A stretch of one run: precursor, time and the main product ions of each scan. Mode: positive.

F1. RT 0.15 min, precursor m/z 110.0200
[87.0041, 100%] [77.9987, 17%] [69.9343, 11%] [72.9372, 9%] [96.0093, 5%] [105.0034, 3%]
[90.9478, 3%] [67.0544, 3%] [68.9630, 3%] [100.0239, 2%] [97.0096, 2%]

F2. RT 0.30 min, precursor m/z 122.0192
[122.0191, 100%] [97.0076, 21%] [84.9597, 8%] [78.9972, 7%] [99.0031, 5%] [104.0085, 4%]
[100.0244, 4%] [107.0728, 3%] [60.9869, 3%] [62.9294, 1%] [120.0233, 1%] [80.9304, 1%]
[102.9703, 1%]

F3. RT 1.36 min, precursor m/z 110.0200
[87.0041, 100%] [69.9344, 15%] [72.9375, 15%] [77.9990, 8%] [81.0700, 6%] [88.0042, 5%]
[68.9628, 4%] [105.0029, 4%] [90.9478, 4%] [71.9298, 3%]

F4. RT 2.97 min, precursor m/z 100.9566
[60.0448, 100%] [59.9306, 11%] [59.0608, 5%] [83.0853, 2%]

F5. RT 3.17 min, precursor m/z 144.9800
[121.9661, 100%] [62.9294, 20%] [103.9555, 12%] [144.9818, 4%]

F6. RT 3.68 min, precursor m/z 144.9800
[121.9661, 100%] [62.9294, 19%] [103.9555, 13%] [144.9819, 5%]

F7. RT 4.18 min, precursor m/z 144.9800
[121.9661, 100%] [62.9294, 22%] [103.9555, 12%] [144.9822, 6%]

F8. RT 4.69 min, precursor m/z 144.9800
[121.9661, 100%] [62.9294, 18%] [103.9556, 12%] [144.9821, 4%]

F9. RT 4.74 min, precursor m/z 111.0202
[70.0654, 100%] [87.0040, 12%] [74.0514, 9%]

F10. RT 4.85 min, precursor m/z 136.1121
[136.1119, 100%] [103.9940, 2%]

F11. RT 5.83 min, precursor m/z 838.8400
[226.9516, 100%] [158.9640, 46%] [90.9766, 37%] [362.9276, 15%] [430.9135, 13%] [339.3463, 2%]
[144.8461, 2%] [192.9193, 2%] [149.9530, 2%]

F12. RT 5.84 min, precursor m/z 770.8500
[226.9516, 100%] [158.9638, 59%] [90.9766, 46%] [362.9267, 33%] [485.8456, 10%] [736.7384, 8%]
[631.4012, 7%] [190.0714, 7%] [113.0098, 7%] [110.1416, 6%]

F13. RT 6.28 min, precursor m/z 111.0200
[87.0041, 100%] [88.0043, 75%] [70.9581, 62%] [70.9421, 33%] [97.0095, 29%] [77.9989, 21%]
[88.9684, 19%] [69.9343, 16%] [89.0019, 13%] [88.9524, 11%] [55.9348, 8%] [96.0093, 7%]
[98.0073, 6%] [90.9477, 5%] [72.9374, 5%] [78.9988, 3%] [71.9295, 2%] [68.9628, 2%]

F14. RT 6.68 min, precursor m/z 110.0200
[87.0041, 100%] [69.9343, 21%] [77.9989, 20%] [88.0042, 12%] [68.9628, 9%] [96.0094, 7%]
[72.9373, 5%] [97.0093, 4%] [70.9419, 4%] [71.9296, 3%] [86.9732, 3%]

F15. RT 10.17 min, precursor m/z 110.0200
[87.0041, 100%] [77.9989, 22%] [88.0042, 11%] [96.0092, 6%] [97.0095, 4%] [72.9373, 3%]
[86.0064, 2%] [90.9477, 2%]

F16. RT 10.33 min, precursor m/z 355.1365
[355.1367, 100%] [113.9638, 13%] [331.3017, 7%] [104.9619, 6%] [57.9563, 5%] [57.8911, 5%]

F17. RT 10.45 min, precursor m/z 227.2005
[109.1012, 100%] [69.0702, 81%] [186.1846, 70%] [57.0703, 64%] [83.0858, 64%] [121.1013, 56%]
[129.1020, 53%] [71.0859, 47%]

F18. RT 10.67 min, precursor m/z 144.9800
[121.9660, 100%] [62.9294, 19%] [103.9555, 11%] [144.9820, 4%]

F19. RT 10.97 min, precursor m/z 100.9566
[60.0448, 100%] [59.9306, 12%] [59.0608, 3%] [55.0545, 2%]

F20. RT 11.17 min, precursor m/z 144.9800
[121.9661, 100%] [62.9294, 19%] [103.9556, 11%] [144.9821, 4%] [120.9647, 2%]

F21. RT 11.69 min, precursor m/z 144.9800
[121.9661, 100%] [62.9294, 17%] [103.9555, 11%] [144.9821, 4%]

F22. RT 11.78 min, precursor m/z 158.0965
[158.0965, 100%] [90.9767, 56%] [117.9591, 8%] [129.1472, 4%] [145.1272, 4%]

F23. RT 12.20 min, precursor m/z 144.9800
[121.9661, 100%] [62.9294, 17%] [103.9555, 11%] [144.9823, 5%]

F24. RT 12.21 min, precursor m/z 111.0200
[70.0655, 100%] [87.0042, 19%] [88.0046, 13%]

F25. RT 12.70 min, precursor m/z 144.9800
[121.9662, 100%] [62.9295, 17%] [103.9556, 14%] [144.9820, 4%]

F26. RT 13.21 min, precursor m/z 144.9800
[121.9662, 100%] [62.9295, 19%] [103.9556, 11%] [144.9822, 5%]

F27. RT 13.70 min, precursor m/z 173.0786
[173.0784, 100%] [90.9766, 7%] [132.0808, 7%] [68.9454, 4%] [70.0924, 4%] [102.1354, 4%]

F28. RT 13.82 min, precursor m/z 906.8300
[226.9514, 100%] [158.9643, 65%] [90.9765, 55%] [362.9278, 23%] [430.9106, 8%] [362.8857, 6%]
[661.2797, 6%] [261.9136, 6%] [865.2930, 6%] [196.1830, 5%] [573.7346, 5%] [307.0797, 5%]
[476.9044, 5%] [232.7380, 5%] [213.8067, 4%] [100.9619, 4%]

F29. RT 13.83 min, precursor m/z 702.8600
[226.9515, 100%] [158.9641, 55%] [90.9766, 51%] [362.9265, 13%] [226.9728, 4%] [294.9402, 3%]
[217.2175, 2%] [700.1943, 2%] [459.7487, 2%]

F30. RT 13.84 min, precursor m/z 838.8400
[226.9516, 100%] [158.9648, 45%] [90.9767, 44%] [362.9282, 9%] [430.9154, 8%] [217.2606, 6%]
[503.0857, 5%] [389.1836, 5%] [105.9387, 5%] [60.9526, 5%] [151.0929, 5%] [464.4308, 5%]
[78.0811, 4%] [64.9142, 4%]

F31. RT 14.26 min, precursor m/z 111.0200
[87.0041, 100%] [88.0043, 78%] [70.9582, 47%] [97.0096, 30%] [70.9421, 29%] [77.9990, 22%]
[88.9685, 19%] [89.0019, 16%] [69.9343, 13%] [88.9524, 10%] [96.0094, 8%] [98.0072, 6%]
[55.9349, 6%] [72.9375, 5%] [78.9991, 4%] [90.9475, 4%] [106.9790, 2%] [68.9629, 2%]

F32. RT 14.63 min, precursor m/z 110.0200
[87.0041, 100%] [77.9989, 20%] [69.9343, 19%] [96.0093, 11%] [88.0042, 11%] [68.9629, 8%]
[97.0095, 4%] [72.9375, 4%] [70.9421, 3%] [90.9476, 3%] [86.9732, 3%]

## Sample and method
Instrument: Q Exactive
Sample: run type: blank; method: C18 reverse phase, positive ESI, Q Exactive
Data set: ABX 3D Mouse Plates 17-21
Tags: Antibiotics, mouse models
